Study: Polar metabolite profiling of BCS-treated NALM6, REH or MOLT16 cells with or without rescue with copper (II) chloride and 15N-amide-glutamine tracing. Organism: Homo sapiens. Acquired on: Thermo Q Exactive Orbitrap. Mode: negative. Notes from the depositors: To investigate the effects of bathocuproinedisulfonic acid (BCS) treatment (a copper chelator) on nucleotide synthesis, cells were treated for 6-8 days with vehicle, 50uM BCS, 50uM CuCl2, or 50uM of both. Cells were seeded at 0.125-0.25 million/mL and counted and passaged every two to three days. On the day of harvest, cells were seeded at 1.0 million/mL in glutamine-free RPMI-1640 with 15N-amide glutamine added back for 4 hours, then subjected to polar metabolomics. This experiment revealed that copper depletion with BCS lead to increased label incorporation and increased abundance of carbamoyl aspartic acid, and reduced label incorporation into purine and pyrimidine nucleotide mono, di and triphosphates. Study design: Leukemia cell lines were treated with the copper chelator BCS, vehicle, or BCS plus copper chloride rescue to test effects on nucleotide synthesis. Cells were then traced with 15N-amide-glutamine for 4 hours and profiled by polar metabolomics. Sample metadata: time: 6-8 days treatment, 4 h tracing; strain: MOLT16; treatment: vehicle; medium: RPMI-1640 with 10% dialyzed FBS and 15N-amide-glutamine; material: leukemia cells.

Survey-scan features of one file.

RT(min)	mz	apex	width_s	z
12.20	78.959	1.4e5	14	-
12.22	251.962	1.0e6	15	2
12.23	351.039	1.4e5	13	-
12.23	391.053	1.4e5	26	-
12.26	133.016	1.2e6	42	1
12.26	142.016	3.0e5	20	-
12.26	318.047	2.9e5	32	-
12.28	365.037	3.2e5	18	-
12.28	216.016	1.5e6	17	1
12.28	305.063	2.7e5	14	1
12.30	423.024	4.1e5	3	-
12.30	391.033	3.0e5	20	-
12.31	198.005	1.8e6	42	1
12.31	124.018	1.0e6	14	1
12.31	138.021	9.0e5	11	-
12.31	123.011	6.7e5	15	-
12.31	125.026	5.4e5	15	-
12.31	316.032	2.2e5	15	-
12.33	244.047	4.7e5	12	1
12.33	124.000	1.2e6	33	-
12.33	338.989	1.1e6	21	1
12.33	220.047	1.3e5	18	-
12.35	294.994	1.5e5	21	-
12.38	604.072	1.9e5	12	1
12.38	163.026	2.4e6	17	1
12.38	310.989	6.0e5	15	1
12.38	192.024	4.0e5	20	1
12.40	388.967	2.6e5	14	1
12.41	309.993	1.7e5	14	-
12.45	477.101	1.9e5	15	1
12.45	333.047	1.8e5	32	-
12.46	112.990	2.0e5	8	-
12.46	197.915	1.4e5	9	-
12.46	505.042	1.4e5	21	-
12.48	251.970	2.0e5	15	-
12.48	219.015	1.9e5	18	-
12.51	201.042	2.1e5	17	-
12.53	481.978	9.1e5	17	1
12.53	106.997	9.2e5	23	-
12.53	251.470	6.5e5	18	-
12.53	503.947	4.3e5	15	1
12.53	382.064	4.3e5	15	1
12.53	363.038	3.9e5	23	1
12.53	274.058	3.4e5	15	-
12.53	421.064	3.0e5	18	-
12.56	337.042	3.8e5	27	-
12.56	449.058	2.0e5	12	1
12.56	402.012	1.4e5	18	-
12.58	197.978	4.4e5	15	-
12.58	246.026	1.5e5	12	-
12.61	381.049	1.4e6	14	1
12.61	108.005	7.6e5	8	-
12.61	247.010	5.6e5	12	-
12.61	380.053	4.2e5	12	-
12.61	360.058	3.1e5	16	1
12.61	140.037	2.7e5	18	-
12.61	336.067	1.6e5	58	-
12.63	110.993	1.6e6	8	-
12.63	335.027	2.0e5	15	1
12.63	291.037	1.7e5	20	-
12.63	362.043	1.5e5	20	-
12.65	359.027	2.4e5	18	-
12.66	151.995	8.7e5	8	-
12.66	229.977	2.6e5	41	-
12.66	184.026	2.3e5	14	-
12.66	197.969	1.9e5	8	-
12.66	460.901	1.7e5	18	-
12.66	309.965	1.6e5	15	-
12.68	197.996	1.3e6	18	-
12.68	197.973	5.7e5	17	-
12.68	330.047	2.6e5	11	1
12.68	166.016	2.5e5	21	-
12.68	154.048	1.8e5	8	-
12.68	235.943	1.6e5	15	-
12.68	351.058	1.6e5	41	-
12.71	197.913	1.1e6	11	1
12.71	135.988	8.2e5	18	-
12.71	154.004	4.1e5	11	-
12.71	154.986	3.4e5	9	-
12.71	390.069	2.9e5	17	1
12.71	458.903	2.6e5	27	1
12.71	256.237	1.8e5	3	-
12.71	124.988	1.8e5	12	-
12.71	111.996	1.7e5	17	-
12.71	112.990	1.7e5	11	-
12.71	213.080	1.6e5	142	-
12.71	94.996	1.4e5	18	-
12.71	197.960	1.4e5	8	-
12.73	108.005	1.4e6	11	1
12.73	219.969	1.0e6	20	-
12.73	124.996	8.2e5	18	-
12.73	139.995	3.1e5	17	-
12.73	372.058	1.8e5	12	1
12.73	215.978	1.5e5	12	-
12.75	319.031	7.1e5	17	-
12.76	110.993	2.8e6	8	-
12.76	197.997	1.9e6	12	-
12.76	151.995	1.0e6	11	1
12.76	136.996	8.6e5	18	-
12.76	168.985	8.2e5	17	-
